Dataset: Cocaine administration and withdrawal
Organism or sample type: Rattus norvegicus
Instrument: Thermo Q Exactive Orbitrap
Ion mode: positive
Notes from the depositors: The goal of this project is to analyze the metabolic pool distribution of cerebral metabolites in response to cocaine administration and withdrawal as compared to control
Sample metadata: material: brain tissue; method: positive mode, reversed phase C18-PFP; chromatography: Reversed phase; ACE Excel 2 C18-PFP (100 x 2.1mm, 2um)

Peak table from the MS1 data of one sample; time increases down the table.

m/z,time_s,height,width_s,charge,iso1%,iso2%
131.2,177,4.6e4,24,-,-,-
953.8,177,4.4e4,3,-,-,-
954.6,177,4.4e4,4,-,-,-
904.5,177,4.2e4,3,-,-,-
739.1,177,4.1e4,3,-,-,-
390.8,177,3.9e4,3,-,-,-
411.7,177,3.5e4,2,-,-,-
744.4,177,3.1e4,4,-,-,-
487.8,177,1.2e5,1,-,-,-
198.1,177,1.2e5,4,-,-,-
441.9,177,1.0e5,2,-,-,-
690.1,177,8.8e4,2,-,-,-
300.2,177,7.7e4,3,-,-,-
588.0,177,7.4e4,4,-,-,-
748.0,177,7.1e4,5,-,-,-
919.8,177,7.1e4,2,1,55,-
906.8,177,6.8e4,2,-,-,-
688.4,177,6.6e4,4,-,-,-
561.2,177,6.5e4,6,-,-,-
657.4,177,6.5e4,4,-,-,-
867.0,177,6.2e4,4,-,-,-
999.6,177,6.1e4,2,-,-,-
705.3,177,6.0e4,4,-,-,-
438.7,177,5.9e4,2,-,-,-
735.5,177,5.6e4,4,-,-,-
908.7,177,5.5e4,3,-,-,-
852.7,177,5.5e4,12,1,62,-
728.0,177,5.5e4,3,-,-,-
836.2,177,5.4e4,4,-,-,-
913.6,177,5.1e4,2,-,-,-
886.7,177,5.0e4,6,1,62,-
783.7,177,4.8e4,6,1,80,-
712.6,177,4.8e4,6,-,-,-
759.8,177,4.8e4,5,-,-,-
275.2,177,4.7e4,1,-,-,-
301.4,177,4.7e4,3,-,-,-
870.0,177,4.3e4,2,-,-,-
552.6,177,4.3e4,4,-,-,-
944.3,177,4.0e4,4,-,-,-
685.1,177,3.7e4,5,-,-,-
740.2,177,3.7e4,4,-,-,-
218.2,177,3.5e4,4,-,-,-
826.3,177,3.2e4,2,-,-,-
821.1,178,1.2e5,2,-,-,-
863.3,178,9.3e4,2,1,43,-
883.3,178,8.4e4,3,-,-,-
919.4,178,7.8e4,3,1,51,-
614.6,178,7.4e4,2,-,-,-
706.1,178,5.0e4,3,1,60,-
976.6,178,4.5e4,3,1,94,-
387.6,178,4.4e4,2,-,-,-
552.2,178,4.4e4,2,-,-,-
718.1,178,4.2e4,3,-,-,-
943.7,178,4.1e4,5,-,-,-
568.0,178,4.1e4,2,-,-,-
950.9,178,3.9e4,3,-,-,-
471.1,178,3.2e4,3,-,-,-
631.5,178,3.2e4,6,-,-,-
612.3,178,1.1e5,4,-,-,-
647.5,178,9.5e4,2,-,-,-
876.5,178,8.7e4,3,-,-,-
195.2,178,7.8e4,3,-,-,-
752.5,178,7.6e4,2,-,-,-
882.8,178,7.4e4,5,-,-,-
994.3,178,6.4e4,3,-,-,-
660.7,178,5.3e4,4,-,-,-
895.0,178,4.9e4,4,-,-,-
774.3,178,4.9e4,2,-,-,-
307.3,178,4.5e4,2,-,-,-
750.5,178,4.4e4,4,-,-,-
703.9,178,4.3e4,2,-,-,-
415.3,178,3.9e4,5,-,-,-
687.4,178,3.8e4,3,-,-,-
588.2,178,1.0e5,3,-,-,-
875.4,178,8.2e4,3,-,-,-
734.6,178,8.2e4,3,-,-,-
654.3,178,7.6e4,3,-,-,-
845.6,178,6.8e4,4,-,-,-
750.1,178,6.8e4,3,-,-,-
233.2,178,5.1e4,2,-,-,-
778.0,178,4.5e4,3,-,-,-
95.2,178,3.6e4,10,-,-,-
194.2,178,3.2e4,2,-,-,-
917.8,179,7.6e4,4,-,-,-
142.2,179,7.5e4,2,-,-,-
874.8,179,5.2e4,4,-,-,-
602.9,179,5.0e4,8,-,-,-
933.8,179,4.8e4,3,-,-,-
762.2,179,4.6e4,7,1,78,-
184.2,179,4.2e4,2,-,-,-
562.0,179,4.1e4,2,-,-,-
898.3,179,4.0e4,2,1,74,-
840.7,179,3.8e4,4,-,-,-
941.9,179,3.7e4,5,-,-,-
502.1,179,3.4e4,2,-,-,-
475.6,179,3.2e4,5,-,-,-
806.3,179,1.3e5,3,-,-,-
645.0,179,1.1e5,2,-,-,-
816.7,179,1.1e5,4,-,-,-
814.0,179,9.5e4,4,-,-,-
